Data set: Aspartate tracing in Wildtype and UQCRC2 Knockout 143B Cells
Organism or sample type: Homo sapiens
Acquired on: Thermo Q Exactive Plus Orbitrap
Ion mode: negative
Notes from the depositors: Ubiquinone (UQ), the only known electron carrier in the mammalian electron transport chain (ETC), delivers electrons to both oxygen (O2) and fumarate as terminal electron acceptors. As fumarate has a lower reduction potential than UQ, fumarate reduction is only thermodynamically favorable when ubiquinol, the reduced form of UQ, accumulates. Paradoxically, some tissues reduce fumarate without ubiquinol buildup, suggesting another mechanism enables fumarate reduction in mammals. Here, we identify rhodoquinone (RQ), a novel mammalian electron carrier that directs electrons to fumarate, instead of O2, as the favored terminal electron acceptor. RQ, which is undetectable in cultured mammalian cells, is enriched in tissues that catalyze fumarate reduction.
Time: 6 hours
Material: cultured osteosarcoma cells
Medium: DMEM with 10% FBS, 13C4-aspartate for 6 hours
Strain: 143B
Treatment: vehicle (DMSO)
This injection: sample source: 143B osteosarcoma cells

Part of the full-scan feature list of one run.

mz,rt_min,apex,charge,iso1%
277.033,10.18,1.3e5,-,-
282.020,10.18,8.0e4,-,-
110.974,10.18,5.4e4,-,-
401.937,10.18,5.0e4,-,-
255.912,10.18,4.4e4,-,-
421.911,10.18,3.5e4,-,-
203.019,10.18,3.4e4,-,-
323.934,10.18,3.0e4,-,-
303.948,10.18,2.5e4,-,-
205.983,10.18,2.4e4,-,-
499.900,10.19,6.0e4,-,-
565.083,10.19,5.2e4,-,-
406.005,10.19,4.7e4,-,-
341.945,10.19,3.9e4,-,-
401.924,10.19,3.2e4,-,-
278.981,10.19,2.7e4,-,-
256.910,10.19,2.6e4,-,-
80.964,10.21,1.2e5,-,-
272.000,10.21,7.1e4,-,-
237.902,10.21,4.1e4,-,-
298.156,10.21,4.0e4,-,-
133.086,10.21,3.4e4,-,-
351.104,10.21,2.5e4,-,-
314.880,10.21,1.2e5,-,-
303.960,10.21,7.9e4,-,-
157.115,10.23,7.9e4,-,-
125.899,10.23,6.9e4,-,-
179.883,10.23,6.9e4,-,-
226.996,10.23,6.1e4,-,-
194.900,10.23,5.4e4,-,-
137.034,10.23,5.0e4,-,-
82.040,10.23,3.9e4,-,-
153.055,10.23,3.1e4,-,-
256.917,10.23,2.9e4,-,-
150.091,10.23,2.8e4,-,-
261.978,10.23,2.4e4,-,-
309.174,10.24,2.3e4,-,-
120.055,10.26,1.1e5,-,-
685.007,10.26,8.3e4,1,19
105.044,10.26,5.9e4,-,-
90.932,10.26,3.2e4,-,-
317.098,10.26,2.8e4,-,-
105.054,10.26,2.7e4,-,-
178.086,10.26,2.6e4,-,-
114.935,10.28,6.0e4,-,-
587.030,10.28,5.2e4,-,-
323.028,10.28,3.8e4,-,-
354.838,10.28,2.9e4,-,-
308.978,10.28,2.8e4,-,-
107.933,10.28,2.7e4,-,-
289.115,10.30,7.9e4,-,-
214.070,10.30,5.2e4,-,-
193.064,10.30,4.7e4,-,-
176.889,10.30,3.0e4,-,-
165.091,10.30,2.3e4,-,-
271.105,10.31,2.3e4,-,-
110.999,10.33,4.9e4,-,-
157.115,10.35,7.6e4,-,-
152.985,10.35,5.0e4,-,-
214.189,10.35,3.1e4,-,-
250.866,10.35,2.3e4,-,-
125.899,10.38,9.6e4,-,-
319.043,10.38,9.6e4,-,-
136.039,10.38,5.1e4,-,-
197.154,10.38,4.0e4,-,-
120.044,10.38,3.6e4,-,-
219.014,10.38,3.1e4,-,-
141.018,10.38,3.0e4,-,-
130.058,10.38,2.9e4,-,-
164.107,10.38,2.6e4,-,-
114.935,10.40,8.6e4,-,-
133.990,10.40,6.4e4,-,-
305.088,10.43,4.2e4,-,-
136.996,10.43,4.0e4,-,-
184.097,10.43,4.0e4,-,-
150.055,10.43,3.4e4,-,-
481.000,10.43,2.9e4,-,-
170.089,10.43,2.6e4,-,-
362.050,10.43,6.7e4,-,-
473.081,10.43,2.4e4,-,-
349.054,10.45,1.2e5,-,-
356.861,10.45,5.6e4,-,-
107.933,10.45,3.6e4,-,-
630.278,10.45,2.7e4,-,-
176.038,10.45,2.7e4,-,-
378.981,10.45,2.7e4,-,-
186.157,10.45,2.6e4,-,-
133.032,10.45,2.5e4,-,-
356.999,10.47,8.4e4,-,-
289.086,10.47,2.6e4,-,-
358.947,10.47,2.5e4,-,-
72.008,10.47,2.5e4,-,-
523.998,10.48,2.5e4,-,-
615.259,10.50,6.8e4,1,40
489.076,10.50,4.4e4,-,-
158.081,10.50,3.9e4,-,-
569.238,10.50,3.6e4,1,21
165.055,10.50,3.5e4,-,-
179.019,10.50,3.4e4,-,-
563.113,10.50,3.4e4,1,21
501.227,10.50,2.8e4,1,30
306.092,10.50,2.7e4,-,-
423.042,10.50,2.7e4,-,-
472.836,10.50,2.6e4,-,-
187.107,10.50,2.6e4,-,-
443.016,10.52,9.6e4,1,16
167.107,10.52,5.1e4,-,-
643.290,10.52,4.2e4,-,-
192.102,10.52,4.0e4,-,-
307.096,10.52,3.9e4,-,-
274.961,10.52,3.4e4,-,-
99.080,10.52,2.6e4,-,-
325.065,10.53,3.5e4,-,-
601.243,10.53,3.3e4,1,35
461.027,10.53,2.8e4,-,-
403.008,10.55,1.2e5,1,22
136.042,10.55,8.1e4,-,-
157.128,10.55,7.7e4,-,-
179.049,10.55,6.3e4,-,-
140.070,10.55,3.9e4,-,-
426.011,10.55,3.6e4,-,-
144.065,10.55,2.9e4,-,-
156.110,10.55,2.9e4,-,-
168.049,10.55,2.8e4,-,-
138.946,10.55,2.6e4,-,-
144.073,10.55,2.5e4,-,-
629.275,10.55,8.9e4,-,-
545.102,10.55,4.6e4,1,24
198.904,10.57,4.7e4,-,-
120.044,10.57,3.5e4,-,-
288.083,10.57,2.4e4,-,-
402.010,10.58,3.8e4,-,-
125.899,10.60,8.9e4,-,-
196.902,10.60,2.5e4,-,-
276.895,10.62,4.6e4,-,-
328.058,10.62,4.2e4,-,-
156.102,10.62,4.1e4,-,-
99.019,10.62,3.3e4,-,-
373.065,10.62,2.9e4,-,-
132.867,10.64,1.8e5,-,-
182.058,10.64,5.3e4,-,-
81.044,10.64,3.3e4,-,-
105.054,10.64,2.6e4,-,-
606.074,10.64,2.3e4,-,-
216.915,10.67,1.1e5,-,-
80.964,10.67,9.7e4,-,-
271.057,10.67,6.8e4,-,-
157.116,10.67,6.5e4,-,-
238.897,10.67,5.7e4,-,-
220.899,10.67,3.2e4,-,-
152.070,10.67,2.6e4,-,-
156.138,10.67,2.5e4,-,-
125.899,10.69,1.0e5,-,-
289.067,10.69,8.9e4,-,-
196.928,10.69,2.6e4,-,-
142.094,10.69,2.5e4,-,-
234.913,10.72,1.1e5,-,-
275.872,10.72,4.3e4,-,-
426.035,10.72,3.3e4,-,-
127.050,10.72,2.9e4,-,-
98.972,10.72,2.4e4,-,-
183.065,10.72,2.3e4,-,-
113.096,10.72,2.3e4,-,-
312.891,10.72,3.6e4,-,-
118.997,10.74,1.3e5,-,-
157.115,10.74,6.7e4,-,-
252.924,10.74,5.9e4,-,-
336.887,10.74,4.9e4,-,-
284.910,10.74,3.7e4,-,-
122.043,10.74,2.4e4,-,-
198.892,10.74,2.3e4,-,-
338.066,10.77,1.5e5,1,13
127.896,10.77,5.1e4,-,-
105.018,10.77,4.0e4,-,-
158.943,10.77,2.9e4,-,-
136.948,10.79,1.8e5,1,14
118.950,10.79,6.4e4,-,-
105.044,10.79,4.9e4,-,-
121.051,10.79,4.8e4,-,-
136.050,10.79,4.2e4,-,-
153.054,10.79,2.7e4,-,-
105.054,10.79,2.7e4,-,-
192.022,10.79,2.5e4,-,-
139.039,10.79,2.4e4,-,-
194.939,10.81,3.3e4,-,-
212.834,10.81,2.6e4,-,-
130.058,10.81,2.4e4,-,-
105.935,10.84,8.2e4,-,-
141.018,10.84,3.4e4,-,-
211.170,10.84,2.5e4,-,-
116.933,10.86,5.3e4,-,-
671.056,10.87,2.5e4,-,-
614.155,10.89,1.1e5,1,18
125.899,10.89,8.0e4,-,-
670.062,10.89,4.2e4,-,-
333.028,10.89,3.5e4,2,46
138.946,10.89,2.9e4,-,-
81.044,10.89,2.5e4,-,-
164.107,10.89,2.4e4,-,-
446.009,10.89,2.4e4,-,-
633.128,10.89,1.5e5,1,26
649.100,10.89,2.8e4,-,-
236.023,10.91,1.6e5,1,5
166.974,10.91,8.6e4,-,-
709.121,10.91,6.1e4,-,-
164.115,10.91,3.4e4,-,-
304.061,10.91,2.8e4,-,-
669.060,10.92,1.4e5,-,-
406.001,10.92,3.2e4,-,-
226.941,10.94,2.7e4,-,-
132.055,10.96,1.8e5,-,-
145.050,10.96,1.6e5,-,-
83.024,10.96,1.5e5,-,-
148.050,10.96,1.1e5,-,-
122.035,10.96,1.1e5,-,-
92.024,10.96,8.6e4,-,-
91.029,10.96,8.5e4,-,-
134.035,10.96,7.5e4,-,-
163.061,10.96,7.2e4,-,-
82.040,10.96,4.6e4,-,-
168.980,10.96,4.2e4,-,-
266.900,10.96,4.2e4,-,-
197.154,10.96,3.8e4,-,-
126.055,10.96,3.7e4,-,-
157.187,10.96,2.3e4,-,-
120.055,10.98,8.7e4,-,-
121.051,10.98,8.0e4,-,-
130.040,10.98,7.4e4,-,-
192.910,10.98,6.8e4,-,-
221.118,10.98,3.3e4,-,-
588.075,10.99,6.7e4,-,-
80.964,11.01,9.2e4,-,-
127.002,11.01,3.6e4,-,-
136.995,11.01,3.0e4,-,-
138.055,11.01,2.4e4,-,-
144.065,11.01,2.3e4,-,-
243.062,11.01,3.4e4,-,-
194.900,11.03,4.7e4,-,-
140.070,11.03,4.3e4,-,-
179.055,11.03,3.7e4,-,-
142.094,11.03,2.5e4,-,-
273.001,11.03,2.4e4,-,-
189.003,11.06,1.3e5,-,-
116.034,11.06,3.9e4,-,-
273.883,11.06,3.2e4,-,-
76.990,11.06,2.8e4,-,-
158.924,11.06,2.8e4,-,-
265.086,11.06,2.6e4,-,-
113.034,11.08,8.7e4,-,-
157.129,11.08,8.0e4,-,-
233.059,11.08,5.5e4,-,-
196.902,11.08,4.9e4,-,-
352.849,11.08,4.7e4,-,-
82.040,11.08,3.7e4,-,-
72.008,11.08,3.0e4,-,-
164.107,11.08,2.9e4,-,-
144.073,11.08,2.9e4,-,-
308.855,11.08,2.6e4,-,-
100.003,11.08,2.5e4,-,-
149.060,11.08,2.4e4,-,-
314.858,11.08,2.3e4,-,-
272.883,11.11,1.7e5,-,-
88.987,11.11,1.7e5,-,-
251.070,11.11,8.2e4,-,-
485.971,11.11,6.9e4,-,-
346.982,11.11,3.9e4,-,-
158.081,11.11,3.9e4,-,-
306.856,11.11,3.5e4,-,-
484.966,11.11,3.3e4,-,-
288.949,11.11,2.7e4,-,-
127.050,11.11,2.6e4,-,-
184.001,11.11,2.3e4,-,-
504.929,11.11,1.2e5,-,-
259.012,11.11,2.8e4,-,-
275.017,11.13,1.2e5,-,-
125.899,11.13,1.1e5,-,-
269.039,11.13,4.0e4,-,-
402.994,11.13,3.7e4,-,-
309.856,11.13,3.1e4,-,-
152.034,11.13,2.3e4,-,-
310.854,11.15,3.6e4,-,-
505.931,11.15,3.5e4,-,-
251.961,11.15,3.2e4,-,-
312.855,11.18,5.0e4,-,-
108.020,11.18,3.9e4,-,-
153.054,11.18,3.3e4,-,-
345.024,11.18,2.9e4,-,-
624.888,11.18,2.6e4,-,-
556.911,11.18,2.8e4,1,20
132.055,11.20,1.8e5,-,-
174.936,11.20,1.4e5,-,-
339.992,11.20,9.1e4,1,35
148.050,11.20,7.1e4,-,-
442.017,11.20,4.3e4,-,-
105.044,11.20,4.0e4,-,-
136.039,11.20,4.0e4,-,-
77.968,11.20,3.9e4,-,-
602.906,11.20,3.6e4,-,-
290.967,11.20,3.5e4,-,-
137.939,11.20,2.8e4,-,-
458.948,11.20,2.5e4,-,-
252.914,11.21,2.3e4,-,-
125.898,11.23,7.6e4,-,-
134.035,11.23,6.0e4,-,-
118.040,11.23,5.7e4,-,-
170.081,11.23,4.0e4,-,-
296.820,11.23,3.5e4,-,-
126.091,11.23,3.0e4,-,-
196.928,11.23,2.9e4,-,-
254.903,11.23,3.1e4,-,-
194.936,11.25,8.6e4,-,-
398.955,11.25,3.4e4,-,-
189.039,11.25,3.2e4,-,-
130.058,11.25,2.4e4,-,-
98.954,11.28,9.1e4,-,-
120.044,11.28,3.0e4,-,-
237.134,11.28,2.8e4,-,-
196.884,11.30,1.4e5,-,-
194.926,11.30,1.3e5,-,-
404.043,11.30,7.7e4,-,-
216.918,11.30,6.0e4,-,-
78.965,11.30,2.8e4,-,-
150.055,11.30,2.6e4,-,-
360.970,11.30,8.7e4,1,8
458.935,11.30,3.5e4,-,-
308.048,11.30,3.5e4,-,-
121.051,11.32,6.8e4,-,-
118.941,11.32,6.0e4,-,-
216.909,11.32,5.0e4,-,-
136.939,11.32,4.3e4,-,-
197.154,11.32,3.8e4,-,-
138.969,11.32,3.8e4,-,-
211.170,11.32,3.0e4,-,-
109.028,11.32,2.8e4,-,-
122.043,11.32,2.6e4,-,-
177.022,11.35,9.5e4,-,-
133.031,11.35,8.4e4,-,-
112.011,11.35,8.1e4,-,-
157.116,11.35,6.9e4,-,-
372.970,11.35,6.2e4,-,-
353.899,11.35,3.8e4,-,-
76.990,11.35,3.2e4,-,-
108.020,11.37,3.8e4,-,-
152.070,11.37,3.5e4,-,-
133.065,11.37,3.3e4,-,-
119.034,11.37,2.4e4,-,-
290.945,11.38,3.8e4,-,-
184.954,11.40,1.1e5,-,-
157.128,11.40,7.0e4,-,-
92.024,11.40,6.1e4,-,-
81.044,11.40,4.1e4,-,-
212.988,11.40,3.8e4,-,-
153.055,11.40,3.2e4,-,-
124.050,11.40,2.9e4,-,-
160.891,11.40,2.5e4,-,-
152.034,11.40,2.4e4,-,-
481.977,11.45,1.6e5,-,-
194.029,11.45,9.3e4,-,-
368.999,11.45,4.7e4,-,-
108.020,11.45,3.7e4,-,-
156.138,11.45,2.9e4,-,-
503.945,11.45,2.7e4,-,-
186.157,11.45,2.6e4,-,-
157.013,11.47,1.6e5,-,-
294.993,11.47,7.9e4,1,6
147.029,11.47,5.2e4,-,-
156.894,11.47,3.0e4,-,-
158.943,11.47,2.5e4,-,-
126.091,11.47,2.3e4,-,-
604.070,11.47,6.1e4,-,-
125.899,11.49,6.7e4,-,-
115.021,11.49,5.9e4,-,-
251.469,11.49,3.5e4,-,-
139.006,11.49,2.9e4,-,-
273.942,11.50,3.4e4,-,-
157.115,11.52,6.8e4,-,-
187.061,11.52,2.7e4,-,-
125.034,11.52,2.5e4,-,-
157.131,11.54,2.7e4,-,-
122.043,11.57,2.8e4,-,-
137.891,11.57,2.5e4,-,-
97.064,11.57,2.4e4,-,-
198.923,11.57,2.4e4,-,-
115.919,11.57,2.3e4,-,-
304.078,11.59,6.6e4,-,-
126.055,11.59,4.0e4,-,-
231.014,11.59,3.5e4,-,-
183.065,11.59,3.0e4,-,-
92.928,11.59,3.0e4,-,-
134.959,11.59,2.9e4,-,-
120.044,11.59,2.8e4,-,-
130.058,11.59,2.4e4,-,-
179.055,11.59,2.3e4,-,-
286.068,11.59,2.3e4,-,-
125.899,11.62,6.3e4,-,-
131.081,11.62,5.1e4,-,-
107.933,11.62,4.8e4,-,-
137.949,11.62,3.6e4,-,-
165.055,11.62,3.2e4,-,-
158.128,11.62,3.0e4,-,-
